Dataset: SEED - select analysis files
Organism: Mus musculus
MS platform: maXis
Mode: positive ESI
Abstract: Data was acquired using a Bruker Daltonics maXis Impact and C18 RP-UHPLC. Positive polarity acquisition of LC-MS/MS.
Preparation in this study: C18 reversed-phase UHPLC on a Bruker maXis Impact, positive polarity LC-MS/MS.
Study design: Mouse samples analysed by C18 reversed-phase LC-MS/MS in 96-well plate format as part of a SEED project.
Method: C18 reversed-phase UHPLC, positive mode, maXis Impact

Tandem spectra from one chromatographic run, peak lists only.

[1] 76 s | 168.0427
- below 10%: 102.971	105.044	120.983	121.077	133.077
- 10-30%: 103.054	120.080
- above 70% of base peak: 84.960

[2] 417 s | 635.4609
- below 10%: 357.222	635.460
- 10-30%: 338.212	356.222
- above 70% of base peak: 337.209	355.219

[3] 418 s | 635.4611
- below 10%: 352.193	357.224	635.460
- 10-30%: 338.212	356.223
- above 70% of base peak: 337.208	355.219

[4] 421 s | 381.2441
- below 10%: 131.003	149.013	320.203
- 10-30%: 319.197	338.211	356.222
- above 70% of base peak: 113.001	169.028	337.207	355.221

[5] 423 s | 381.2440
- below 10%: 356.221	377.239
- 10-30%: 319.197	338.217	351.193
- 30-70%: 337.209	355.216
- above 70% of base peak: 113.001	169.029

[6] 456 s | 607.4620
- below 10%: 165.094	279.236	293.212	294.216	338.241	339.243	355.239	605.431
- 10-30%: 337.239
- above 70% of base peak: 607.462

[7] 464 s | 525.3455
- below 10%: 133.088	379.258
- 10-30%: 467.354
- above 70% of base peak: 525.345

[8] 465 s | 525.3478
- below 10%: 89.062	466.343	467.335
- 30-70%: 465.339
- above 70% of base peak: 525.346

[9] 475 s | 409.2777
- below 10%: 317.183	335.199
- 10-30%: 123.046
- above 70% of base peak: 113.002	169.028

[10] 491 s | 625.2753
- below 10%: 393.978	476.001	477.997	538.267	558.024	565.256
- 10-30%: 540.011	623.040	625.275
- above 70% of base peak: 622.037

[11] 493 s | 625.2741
- below 10%: 475.999	477.995	538.267	558.028	565.254	566.258
- 10-30%: 540.014	623.040	625.271
- above 70% of base peak: 622.037

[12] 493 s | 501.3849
- below 10%: 203.186	484.317	499.337
- 10-30%: 372.223
- above 70% of base peak: 501.384

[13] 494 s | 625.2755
- below 10%: 393.975	455.993	476.002	477.994	538.265	558.023	625.272
- 10-30%: 540.014	623.041
- above 70% of base peak: 622.038

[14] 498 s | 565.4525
- below 10%: 296.230	563.279	563.375
- 10-30%: 293.214	295.232
- above 70% of base peak: 565.452

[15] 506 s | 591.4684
- below 10%: 294.218	298.277	310.316	322.252	589.439
- 10-30%: 293.214	321.248
- above 70% of base peak: 591.468

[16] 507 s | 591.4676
- below 10%: 294.214	460.243	461.239	505.237	534.267	535.271
- 10-30%: 293.215	321.248	533.263
- above 70% of base peak: 591.470

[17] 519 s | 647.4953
- below 10%: 309.286
- 10-30%: 333.247	338.245
- 30-70%: 647.494
- above 70% of base peak: 337.241

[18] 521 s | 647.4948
- below 10%: 309.283	334.250	339.246	645.438
- 10-30%: 333.248
- 30-70%: 338.245	647.496
- above 70% of base peak: 337.241

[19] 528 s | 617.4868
- 10-30%: 320.233	415.979	455.993	475.997	558.024
- 30-70%: 321.244	477.998	540.016	617.485
- above 70% of base peak: 319.231

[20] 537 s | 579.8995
- 10-30%: 559.379
- above 70% of base peak: 87.046

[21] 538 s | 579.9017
- 10-30%: 341.202	348.908	417.256	475.299	559.378
- above 70% of base peak: 87.046

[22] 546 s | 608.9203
- 10-30%: 175.137	588.900	607.297
- 30-70%: 588.407
- above 70% of base peak: 87.047

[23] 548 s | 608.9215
- below 10%: 175.136	588.896	589.393
- 10-30%: 81.033	203.130	475.303	547.279	588.397
- 30-70%: 607.299
- above 70% of base peak: 87.045

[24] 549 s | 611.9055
- below 10%: 145.089	203.132	417.256	475.298	588.899	589.394	609.297
- 10-30%: 588.403
- 30-70%: 87.046
- above 70% of base peak: 611.900

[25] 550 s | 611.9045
- below 10%: 145.090	203.129	279.236	359.216	399.243	417.261
- 10-30%: 588.402	588.899
- 30-70%: 87.046
- above 70% of base peak: 611.902

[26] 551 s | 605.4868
- below 10%: 87.046	308.233	321.248	322.249	603.418
- 10-30%: 307.232
- above 70% of base peak: 605.487

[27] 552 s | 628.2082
- 10-30%: 224.069	225.048	357.078	359.037	371.110
- 30-70%: 223.069	285.016	299.068	356.078
- above 70% of base peak: 355.078

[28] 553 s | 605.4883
- below 10%: 87.046	203.136	308.236	322.253	603.422
- 10-30%: 307.232	321.247
- above 70% of base peak: 605.488

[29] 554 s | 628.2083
- 10-30%: 225.049	286.015	300.069	359.036	371.108
- 30-70%: 223.068	285.017	299.067	356.077
- above 70% of base peak: 355.079

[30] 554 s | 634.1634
- 10-30%: 225.063	226.959	285.018	301.067	302.068	356.077	357.078	359.070
- 30-70%: 358.078
- above 70% of base peak: 634.161

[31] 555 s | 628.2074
- 10-30%: 225.049	300.071	357.075	359.036	371.110
- 30-70%: 223.069	285.016	299.069	356.078
- above 70% of base peak: 355.077

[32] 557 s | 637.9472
- 10-30%: 158.969	175.138	203.132	636.157
- 30-70%: 226.956	617.423	635.160
- above 70% of base peak: 87.046

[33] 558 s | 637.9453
- below 10%: 117.094	158.970	417.252	617.917	636.157
- 10-30%: 203.132	226.956	617.427	635.164
- above 70% of base peak: 87.046

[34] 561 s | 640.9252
- below 10%: 200.125	203.132	417.259	617.419	617.919
- 10-30%: 87.046
- above 70% of base peak: 640.925

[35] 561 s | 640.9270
- below 10%: 133.090	158.967	203.132	359.214	460.822	617.420	617.914
- 10-30%: 87.047
- above 70% of base peak: 640.926

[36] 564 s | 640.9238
- below 10%: 390.873	617.417
- 10-30%: 87.047
- above 70% of base peak: 640.927

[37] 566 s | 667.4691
- below 10%: 261.175	600.444
- 10-30%: 145.089	203.132	233.185	599.434	646.442
- above 70% of base peak: 87.045

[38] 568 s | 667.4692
- below 10%: 200.126	233.184
- 10-30%: 117.095	203.134	361.241	417.257	475.303	646.436	646.939
- above 70% of base peak: 87.046

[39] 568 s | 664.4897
- below 10%: 145.095	175.140	233.180	591.383
- 10-30%: 117.093	203.132	261.177	417.257	646.443
- above 70% of base peak: 87.046

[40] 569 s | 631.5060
- below 10%: 90.978	158.968	226.956	323.252	355.081
- 10-30%: 322.251	334.252
- 30-70%: 321.247	631.507
- above 70% of base peak: 333.248

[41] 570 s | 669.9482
- below 10%: 145.089	203.132	359.212	361.246	417.256	646.446	646.945	647.453
- 30-70%: 87.046
- above 70% of base peak: 669.947

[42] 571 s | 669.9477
- below 10%: 203.131	261.177	341.199	361.246	515.325	646.442	646.950	647.451
- 10-30%: 87.046
- above 70% of base peak: 669.947

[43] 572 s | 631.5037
- below 10%: 226.958	322.249
- 10-30%: 158.968
- 30-70%: 321.246	334.251	631.506
- above 70% of base peak: 333.247

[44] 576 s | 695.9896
- below 10%: 81.034	218.928	417.255	675.466
- 10-30%: 117.095	145.091	175.137	203.132	226.959
- above 70% of base peak: 87.047

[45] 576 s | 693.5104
- 10-30%: 145.090	175.137	200.125	261.177	690.470	690.537
- 30-70%: 203.132	226.956	691.469
- above 70% of base peak: 87.045

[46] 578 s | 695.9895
- below 10%: 88.049	175.137	417.254	475.303	675.967
- 10-30%: 117.094	145.089	203.132	319.220
- above 70% of base peak: 87.046

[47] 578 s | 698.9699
- below 10%: 200.127	203.135	226.958	341.196	417.258	475.297	675.467	675.968
- 10-30%: 87.046
- above 70% of base peak: 698.968

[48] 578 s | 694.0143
- below 10%: 261.177	475.301	675.473
- 10-30%: 117.093	175.138	200.125	203.134	359.215	691.480
- above 70% of base peak: 87.046

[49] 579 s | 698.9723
- below 10%: 88.051	145.090	203.135	226.958	261.175	417.256	675.964
- 10-30%: 675.464
- 30-70%: 87.047
- above 70% of base peak: 698.971

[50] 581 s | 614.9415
- 10-30%: 99.082	115.080	594.415	613.410
- 30-70%: 157.126	611.404	612.412
- above 70% of base peak: 611.904

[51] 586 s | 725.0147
- below 10%: 88.050	145.093	417.262
- 10-30%: 117.094	175.137	200.126	261.178	319.220
- 30-70%: 203.132
- above 70% of base peak: 87.047

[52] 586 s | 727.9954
- below 10%: 200.128	704.486	724.827	725.513	725.840	726.185
- 10-30%: 203.134	725.162
- 30-70%: 87.046
- above 70% of base peak: 727.992

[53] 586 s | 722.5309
- below 10%: 319.223
- 10-30%: 117.094	145.089	200.128	261.179	341.208	359.215	704.487
- 30-70%: 203.134
- above 70% of base peak: 87.046

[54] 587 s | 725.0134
- below 10%: 145.090	157.129	175.139	261.177	341.204	704.482
- 10-30%: 117.095	200.127	203.134
- above 70% of base peak: 87.046

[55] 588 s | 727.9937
- below 10%: 145.091	200.128	203.133	261.176	704.488	724.831	725.164	725.510
- 10-30%: 87.046
- above 70% of base peak: 727.994

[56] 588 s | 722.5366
- below 10%: 707.471
- 10-30%: 117.096	200.127	204.137	229.146	261.176	417.259	457.285
- 30-70%: 203.134
- above 70% of base peak: 87.046

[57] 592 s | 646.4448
- below 10%: 87.048	99.085	215.171	330.893	371.254	623.437	623.937	643.430
- 10-30%: 157.129
- above 70% of base peak: 646.445

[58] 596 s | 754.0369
- below 10%: 233.181	707.482	733.506
- 10-30%: 117.094	145.090	175.139	203.133	261.176	319.219
- above 70% of base peak: 87.047

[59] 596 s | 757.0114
- below 10%: 81.035	145.091	200.129	203.134	229.150	261.175	417.256	733.512
- 10-30%: 87.047
- above 70% of base peak: 757.013

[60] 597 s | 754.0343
- below 10%: 200.128	233.182	319.218	417.260	733.503
- 10-30%: 117.093	145.088	261.178
- 30-70%: 203.135
- above 70% of base peak: 87.047

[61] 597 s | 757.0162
- below 10%: 145.091	200.128	203.132	261.176	417.256	623.477	733.502	734.018
- 10-30%: 87.046
- above 70% of base peak: 757.012

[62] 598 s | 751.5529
- below 10%: 88.050	175.137	475.299	591.385	748.506
- 10-30%: 145.090	261.179	733.511
- 30-70%: 203.132
- above 70% of base peak: 87.046

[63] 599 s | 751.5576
- below 10%: 145.091	200.127	475.301	733.502
- 10-30%: 117.094	175.140	203.133	261.176	341.200
- above 70% of base peak: 87.047

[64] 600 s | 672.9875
- 10-30%: 115.080	215.166	352.847	670.951	671.469
- 30-70%: 87.045
- above 70% of base peak: 157.126	669.445	669.946	670.452

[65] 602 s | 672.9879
- 10-30%: 99.084	158.130	352.847	640.433
- 30-70%: 117.095	652.465	669.445	670.445
- above 70% of base peak: 157.128	669.948

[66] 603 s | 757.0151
- below 10%: 81.031	88.049	145.089	157.125	203.131	226.958	591.386	733.514
- 10-30%: 87.046
- above 70% of base peak: 757.014

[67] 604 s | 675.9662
- below 10%: 81.034	87.046	158.969	200.954	652.469
- 10-30%: 157.126
- above 70% of base peak: 675.969

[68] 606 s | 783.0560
- below 10%: 115.078	226.959	233.178	341.199
- 10-30%: 117.093	175.138	200.128	261.178
- 30-70%: 203.132
- above 70% of base peak: 87.047

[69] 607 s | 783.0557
- below 10%: 341.203	399.246
- 10-30%: 117.092	145.090	175.136	200.124	229.149	261.173
- 30-70%: 203.133
- above 70% of base peak: 87.046

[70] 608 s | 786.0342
- below 10%: 117.094	145.088	203.132	229.147	261.177	417.259	783.048	783.554
- 10-30%: 87.046
- above 70% of base peak: 786.035

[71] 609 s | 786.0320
- below 10%: 81.032	200.126	203.132	261.177	341.200	417.252	762.535	763.035
- 30-70%: 87.046
- above 70% of base peak: 786.036

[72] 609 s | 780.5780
- below 10%: 157.129	261.175	417.255	475.302	533.342
- 10-30%: 117.094	145.090	200.127	203.134
- above 70% of base peak: 87.047

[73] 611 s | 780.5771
- 10-30%: 175.139	200.126	233.181	261.178	299.071	355.077	356.078	357.076
- 30-70%: 203.134
- above 70% of base peak: 87.046

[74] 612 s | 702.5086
- 10-30%: 215.172	233.181	355.071	682.494	699.973
- 30-70%: 226.957	681.482	699.475
- above 70% of base peak: 157.127	698.964

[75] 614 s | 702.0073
- 10-30%: 158.129	233.179	681.489	699.970
- 30-70%: 99.082	226.955
- above 70% of base peak: 157.126	698.463	698.970	699.468

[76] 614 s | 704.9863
- below 10%: 158.966	215.172	233.185	669.945	681.482	681.980	701.495
- 10-30%: 157.127	226.957
- above 70% of base peak: 704.988

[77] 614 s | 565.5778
- 10-30%: 158.967	226.959	281.302	283.290	299.312	311.322	327.343	563.391
- above 70% of base peak: 282.286	310.318

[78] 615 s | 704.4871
- below 10%: 99.085	115.076	158.968	215.164	216.930	353.237	681.482
- 10-30%: 157.127	226.958
- above 70% of base peak: 704.485

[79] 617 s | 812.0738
- below 10%: 115.078	319.221
- 10-30%: 81.032	117.094	145.089	200.126	261.176	812.077
- 30-70%: 203.133
- above 70% of base peak: 87.046

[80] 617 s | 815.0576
- below 10%: 145.089	200.125	229.149	261.176	319.220	417.257	812.578
- 10-30%: 87.046	203.133
- above 70% of base peak: 815.054

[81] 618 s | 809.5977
- below 10%: 233.179	341.199	417.255
- 10-30%: 117.094	145.090	175.137	200.126	261.174
- 30-70%: 203.132
- above 70% of base peak: 87.046

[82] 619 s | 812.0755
- below 10%: 229.150	233.182	261.177	341.200	417.251
- 10-30%: 117.092	145.089	200.127
- 30-70%: 203.134
- above 70% of base peak: 87.046

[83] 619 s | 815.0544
- below 10%: 200.127	229.148	261.174	319.220	341.202	417.256	812.083
- 10-30%: 87.046	203.133
- above 70% of base peak: 815.056

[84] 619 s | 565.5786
- 10-30%: 158.969	226.957	281.303	283.287	299.313	309.333	311.320	327.346
- above 70% of base peak: 282.287	310.318

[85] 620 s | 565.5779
- 10-30%: 158.969	281.301	283.288	299.315	311.321	327.344	562.339
- 30-70%: 226.958
- above 70% of base peak: 282.286	310.318

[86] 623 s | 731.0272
- 10-30%: 87.046	99.082	115.078	117.094	226.956	710.497
- 30-70%: 157.126	728.493
- above 70% of base peak: 727.489	727.989

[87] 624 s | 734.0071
- below 10%: 87.047	99.083	215.171	371.253	429.292	710.511	711.007
- 10-30%: 157.127	226.956
- above 70% of base peak: 734.008

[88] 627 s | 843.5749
- below 10%: 200.127	203.134	229.150	258.170	261.177	417.257	841.097	841.597
- 10-30%: 87.046
- above 70% of base peak: 843.575

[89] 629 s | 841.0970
- 10-30%: 117.094	145.091	175.137	200.127	229.148	233.179	261.173	841.092
- 30-70%: 203.133
- above 70% of base peak: 87.047

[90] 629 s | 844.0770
- below 10%: 81.031	200.127	203.132	229.149	261.177	841.102	841.598	842.103
- 10-30%: 87.046
- above 70% of base peak: 844.078

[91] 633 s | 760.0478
- below 10%: 99.083
- 10-30%: 117.094	215.170	216.930	226.954	758.013
- 30-70%: 157.126	756.511	757.517
- above 70% of base peak: 757.010

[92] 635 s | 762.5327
- below 10%: 99.081	206.146	215.170	216.929	218.926	429.292	740.034
- 10-30%: 157.126	226.958
- above 70% of base peak: 762.527

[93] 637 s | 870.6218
- below 10%: 117.095
- 10-30%: 145.090	175.138	200.127	226.957	261.178	319.219	870.621
- 30-70%: 203.133
- above 70% of base peak: 87.046

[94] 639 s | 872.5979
- below 10%: 81.034	99.082	145.089	200.125	203.132	261.175	870.118	870.624
- 10-30%: 87.046
- above 70% of base peak: 872.598

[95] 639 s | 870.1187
- 10-30%: 117.094	145.090	175.136	226.958	261.175	319.216	870.119
- 30-70%: 200.127	203.133
- above 70% of base peak: 87.046

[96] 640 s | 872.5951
- below 10%: 145.092	200.126	261.179	341.200	417.253	870.116	870.617
- 10-30%: 87.046	203.132
- above 70% of base peak: 872.596

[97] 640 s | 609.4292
- below 10%: 87.047	200.955	282.285	389.263	438.310	447.305	563.384	606.493	607.497
- above 70% of base peak: 609.429

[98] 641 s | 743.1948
- 10-30%: 158.968	200.127
- 30-70%: 117.094	175.136	203.132	216.925	226.958	729.163	741.499
- above 70% of base peak: 87.046

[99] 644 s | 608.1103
- 30-70%: 87.045	226.959	380.254	409.277	438.290	447.302	563.388	605.426
- above 70% of base peak: 200.955	606.496

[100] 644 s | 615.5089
- below 10%: 87.045	158.965	226.958	573.362	612.928	613.433
- 10-30%: 216.928	611.898	612.405
- above 70% of base peak: 615.508
